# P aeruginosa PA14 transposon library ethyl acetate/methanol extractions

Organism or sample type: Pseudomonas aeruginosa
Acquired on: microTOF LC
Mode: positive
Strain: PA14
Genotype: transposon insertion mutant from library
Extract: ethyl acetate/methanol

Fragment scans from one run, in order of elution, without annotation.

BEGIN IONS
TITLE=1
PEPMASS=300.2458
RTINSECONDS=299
298.2175 100
159.0690 47
184.0767 27
172.0772 25
185.0842 20
160.0742 7
186.0904 6
173.0798 4
198.0921 4
214.1230 3
END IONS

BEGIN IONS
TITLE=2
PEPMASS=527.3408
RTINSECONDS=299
211.1343 100
357.1879 72
381.2634 69
382.2663 26
383.2733 19
187.0592 17
212.1377 14
525.3102 13
484.2823 11
203.0889 10
245.0682 10
329.1598 10
185.0162 9
509.2840 9
145.0115 9
169.0550 9
171.1543 9
281.1226 8
359.1909 8
198.0878 8
167.0763 8
283.2426 7
513.5939 7
284.1659 6
308.0161 6
391.2230 6
159.0035 6
300.2463 6
END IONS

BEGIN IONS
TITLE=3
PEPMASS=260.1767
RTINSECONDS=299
175.0615 100
188.0759 51
146.0649 37
147.0708 33
104.0546 27
186.0592 26
258.1528 22
200.1049 19
203.0798 15
130.0671 15
159.0598 15
162.0560 13
189.1485 13
160.1065 11
END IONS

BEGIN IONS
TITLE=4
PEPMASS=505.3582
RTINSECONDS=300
153.1292 100
171.1385 49
135.1185 39
154.1307 11
111.1173 9
97.0682 8
172.1377 7
189.1485 6
69.0709 4
85.0289 3
81.0737 3
83.0725 3
503.3553 3
71.0518 3
143.1066 3
109.1010 3
95.0832 2
405.2524 2
98.0708 2
121.0975 2
153.0249 2
343.2688 2
END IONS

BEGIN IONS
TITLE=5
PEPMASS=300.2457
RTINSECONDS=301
298.2185 100
184.0770 28
159.0703 28
172.0770 17
185.0835 15
168.0820 7
186.0895 6
160.0732 5
173.0829 5
198.0924 3
END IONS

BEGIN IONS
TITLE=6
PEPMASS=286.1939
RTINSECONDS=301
186.0561 100
175.0639 72
188.0733 23
146.0599 20
187.0612 19
202.0889 14
174.0570 12
176.0670 7
201.0754 7
189.0768 7
200.0744 6
147.0706 6
130.0675 4
203.0877 4
168.0830 4
162.0613 3
242.0680 3
230.1262 3
160.0858 3
184.0779 3
158.0646 3
156.0755 3
198.0933 2
262.1842 2
133.0499 2
185.0769 2
END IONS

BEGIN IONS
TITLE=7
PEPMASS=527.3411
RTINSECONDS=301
381.2632 100
211.1327 82
357.1932 48
358.1894 27
187.0592 14
382.2712 14
169.0512 11
193.1227 9
525.2443 6
359.1791 6
283.1461 6
212.1402 6
280.2043 6
389.6614 6
251.1057 5
263.0493 5
373.2300 5
98.9691 5
287.1423 5
364.2585 5
383.2834 5
170.0471 5
254.1958 5
300.2464 5
410.2205 5
513.6519 5
303.0916 4
313.1496 4
END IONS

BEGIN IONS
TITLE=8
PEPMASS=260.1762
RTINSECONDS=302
175.0629 100
186.0556 53
160.0743 30
188.0695 28
258.1488 25
177.0666 24
172.9351 23
187.0592 21
198.0969 15
176.0716 14
133.0499 13
190.0788 12
147.0730 11
END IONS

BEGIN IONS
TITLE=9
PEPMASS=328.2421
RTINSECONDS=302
326.2487 100
172.0791 60
159.0717 37
173.0860 20
185.0793 16
325.2784 11
312.2141 11
188.0750 10
214.1259 8
186.0869 7
184.0691 7
227.1329 7
158.0485 7
196.0741 7
70.0668 7
160.0665 7
270.2123 6
190.0349 6
176.0757 6
200.0754 6
240.1479 6
252.1370 6
225.1105 5
162.0561 5
201.1045 5
256.1736 5
325.1164 5
132.0445 5
END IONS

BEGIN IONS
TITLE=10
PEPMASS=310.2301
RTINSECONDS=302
159.0674 100
172.0786 36
146.0573 34
184.0791 31
186.0580 28
188.0733 27
210.0879 25
198.0928 23
200.0729 22
224.1075 22
183.0727 20
208.0879 14
284.1982 14
174.0658 13
154.0660 11
245.0921 11
193.0341 11
161.0434 11
175.0638 10
212.0826 10
173.0860 10
185.0815 10
227.0917 10
228.1523 10
189.0784 9
203.0980 9
308.1616 9
158.0614 9
END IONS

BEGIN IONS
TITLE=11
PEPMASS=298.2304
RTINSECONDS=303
184.0755 100
159.0693 66
185.0840 50
172.0767 38
186.0892 16
198.0914 9
173.0846 8
160.0764 8
168.0820 7
199.0936 2
END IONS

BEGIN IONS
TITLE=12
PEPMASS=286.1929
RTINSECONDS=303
186.0567 100
175.0641 58
188.0708 19
146.0603 17
187.0587 12
200.0774 10
189.0717 8
202.0872 8
184.0791 7
147.0652 7
159.0759 7
174.0562 5
201.0805 5
176.0699 4
160.0743 4
230.0240 4
214.0892 3
203.0942 3
217.1116 3
172.0756 2
161.0435 2
198.0880 2
135.0349 2
END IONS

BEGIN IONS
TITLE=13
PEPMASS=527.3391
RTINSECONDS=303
381.2610 100
357.1892 93
211.1311 91
187.0586 27
169.0421 24
382.2643 18
358.1793 12
525.2935 9
212.1392 9
329.1515 9
298.2231 9
304.1913 8
84.0795 7
245.1122 7
193.1197 7
306.1287 6
415.2320 6
386.2216 6
411.2024 6
204.0985 6
340.1819 6
270.0134 5
315.1154 5
394.2422 5
202.9982 5
287.1177 5
267.1200 5
149.0536 4
END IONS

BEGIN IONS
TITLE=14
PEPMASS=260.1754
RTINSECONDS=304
175.0637 100
146.0539 21
188.0655 17
190.0789 15
258.1496 12
118.0588 12
130.0527 11
177.0752 10
147.0680 10
174.0518 9
186.0581 8
END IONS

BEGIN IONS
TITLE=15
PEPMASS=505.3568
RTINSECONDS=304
153.1291 100
171.1392 41
135.1177 32
97.0658 12
111.0825 7
95.0896 6
154.1288 5
107.0897 4
172.1426 4
109.1041 3
136.1232 2
406.9225 2
END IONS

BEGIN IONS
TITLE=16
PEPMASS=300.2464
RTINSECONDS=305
298.2194 100
159.0699 81
172.0778 45
184.0779 33
185.0847 30
160.0743 14
186.0903 12
173.0832 11
168.0825 8
198.0945 3
214.1254 3
158.0644 3
187.0948 3
146.0636 2
169.0853 2
END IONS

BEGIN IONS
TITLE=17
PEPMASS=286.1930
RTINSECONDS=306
186.0568 100
175.0642 63
188.0716 28
146.0626 19
187.0621 13
176.0679 11
147.0692 11
201.0779 8
202.0837 7
200.0713 7
203.0894 7
189.0769 5
174.0545 4
162.0569 4
184.0743 4
190.0793 4
214.0832 3
212.0979 3
223.0977 3
128.0401 3
168.0751 3
206.0156 2
133.0502 2
118.0691 2
216.0947 2
199.0674 2
END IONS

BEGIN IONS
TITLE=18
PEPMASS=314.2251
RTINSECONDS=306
175.0656 100
159.0687 87
188.0706 48
186.0870 33
162.0572 27
174.0578 27
172.0768 25
202.0849 21
146.0618 18
189.0788 17
213.0737 15
312.2052 14
176.0667 13
144.0487 12
199.0691 12
200.1043 11
147.0694 11
158.0611 10
298.2152 9
187.0945 8
198.0956 8
245.1126 7
216.1022 7
203.0951 7
228.1313 7
214.1145 6
197.8103 6
62.9035 6
END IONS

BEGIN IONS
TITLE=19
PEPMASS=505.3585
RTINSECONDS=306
153.1281 100
171.1398 34
135.1175 21
172.1380 5
109.1013 5
154.1349 4
83.0884 4
81.0696 4
93.0693 4
111.1172 3
136.1242 3
85.0311 3
97.0671 3
189.1388 3
107.0837 2
END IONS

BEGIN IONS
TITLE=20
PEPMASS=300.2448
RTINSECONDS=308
159.0688 100
298.2165 51
172.0779 30
184.0728 28
185.0847 15
158.0647 13
173.0792 12
186.0630 12
146.0574 7
144.0844 5
228.1043 4
174.0538 4
227.1235 4
161.0759 4
226.0776 4
71.0519 4
175.0624 4
200.0756 4
214.1278 3
133.9853 3
187.0984 3
242.1475 3
298.3602 2
END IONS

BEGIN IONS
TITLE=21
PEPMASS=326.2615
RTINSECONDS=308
324.2331 100
172.0779 65
198.0906 40
159.0676 38
173.0853 20
184.0761 19
186.0910 11
199.0965 10
185.0847 10
160.0770 9
210.0927 5
214.1226 5
183.0719 5
200.1047 5
158.0647 4
211.1148 3
212.1096 3
226.1234 3
288.9460 3
202.0847 3
228.1407 3
168.0811 3
170.1138 3
196.0807 3
224.1077 3
174.0818 2
225.1167 2
238.1316 2
END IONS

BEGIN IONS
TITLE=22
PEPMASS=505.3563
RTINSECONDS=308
153.1287 100
171.1385 47
135.1190 23
154.1331 11
97.0642 6
172.1422 3
93.0705 2
111.1154 2
END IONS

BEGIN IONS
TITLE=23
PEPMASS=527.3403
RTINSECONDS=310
381.2628 100
357.1908 68
211.1307 64
382.2673 22
212.1342 14
358.1965 13
187.0593 11
169.0485 8
305.1258 5
137.1270 5
245.0352 4
247.0118 4
359.1841 4
409.1756 4
170.0555 3
264.0453 3
373.2301 3
383.1712 3
136.1556 3
179.1422 3
211.0221 3
383.2586 3
510.2917 3
288.1014 3
210.2266 3
197.1292 3
287.1177 3
316.2322 3
END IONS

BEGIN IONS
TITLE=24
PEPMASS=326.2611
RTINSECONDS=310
324.2338 100
172.0778 72
159.0692 52
198.0936 38
184.0742 30
160.0760 23
173.0812 19
183.0707 11
185.0819 10
199.1013 7
145.0561 7
158.0646 6
161.0776 6
182.0918 6
175.0591 5
210.0880 5
168.0748 4
211.0916 4
201.1079 4
255.1520 4
167.0764 4
186.0997 4
324.6733 4
214.1167 3
197.0851 3
226.1159 3
174.0537 3
213.1177 3
END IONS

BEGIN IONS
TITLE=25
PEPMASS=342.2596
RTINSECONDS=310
340.2263 100
175.0650 83
172.0759 77
159.0697 76
184.0747 70
324.2342 68
162.0554 64
238.1225 41
198.0969 34
160.0739 33
186.0896 30
176.0695 29
158.0580 29
200.0985 28
187.0593 27
183.0673 26
130.0672 17
325.3309 17
145.0568 17
101.0150 16
332.9321 15
314.0979 15
314.2335 14
212.1136 14
199.0986 13
129.0950 13
229.1451 13
242.1672 13
END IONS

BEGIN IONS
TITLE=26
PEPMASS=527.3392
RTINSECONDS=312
211.1313 100
357.1928 88
381.2611 84
187.0615 30
358.1917 23
382.2699 17
212.1335 12
359.1947 12
173.0108 10
287.1228 10
85.0290 10
169.0480 9
323.1432 8
129.9220 8
71.0573 7
165.0970 6
499.3226 6
158.9957 5
172.1400 5
264.1388 5
263.0419 5
229.1261 5
309.1363 5
224.2128 5
245.1124 5
433.2702 5
300.0923 4
383.1592 4
END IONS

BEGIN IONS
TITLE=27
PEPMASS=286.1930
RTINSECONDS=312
186.0571 100
175.0659 37
188.0723 26
147.0692 22
187.0589 17
146.0621 14
174.0556 12
201.0868 11
202.0883 7
171.0712 6
189.0874 5
161.0598 5
92.0442 4
176.0658 4
203.0892 4
155.0582 4
169.0846 4
184.0900 4
284.3426 4
160.0696 3
247.1233 3
200.1098 3
215.0880 3
170.1139 3
183.0796 3
132.0374 3
257.1518 3
END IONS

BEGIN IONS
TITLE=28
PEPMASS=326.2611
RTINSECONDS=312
324.2334 100
172.0770 53
198.0923 28
160.0749 21
184.0762 20
199.0968 14
186.0921 13
159.0706 12
173.0826 11
185.0856 9
158.0568 5
211.0964 4
224.0983 4
226.1161 3
270.1882 3
183.0704 3
196.0780 3
182.1093 2
168.0830 2
227.1333 2
146.0383 2
182.0375 2
177.0451 2
END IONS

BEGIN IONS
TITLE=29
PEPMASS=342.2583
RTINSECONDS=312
159.0709 100
340.2305 52
172.0775 48
324.2302 48
188.0701 40
160.0732 37
184.0777 36
254.1532 29
176.0675 26
196.0785 24
198.0932 24
214.1262 24
130.0674 23
230.1175 21
186.0881 20
210.0882 20
301.2307 18
104.0548 17
163.1172 17
200.0731 17
211.0224 17
239.2404 16
144.0463 16
162.0531 15
202.0460 14
228.1372 14
240.1384 14
282.7606 14
END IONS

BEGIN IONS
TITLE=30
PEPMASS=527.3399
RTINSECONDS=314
381.2635 100
211.1326 56
357.1881 45
382.2657 15
187.0580 10
358.1960 10
301.1320 7
169.0522 7
339.1848 6
287.1189 6
409.1773 6
350.1660 6
383.2645 4
85.0293 4
363.2511 4
99.0520 4
483.0510 4
98.9783 3
142.9854 3
179.1429 3
305.1247 3
395.2189 3
221.1034 3
289.1313 3
313.1110 3
372.2472 3
413.2359 3
129.0810 3
END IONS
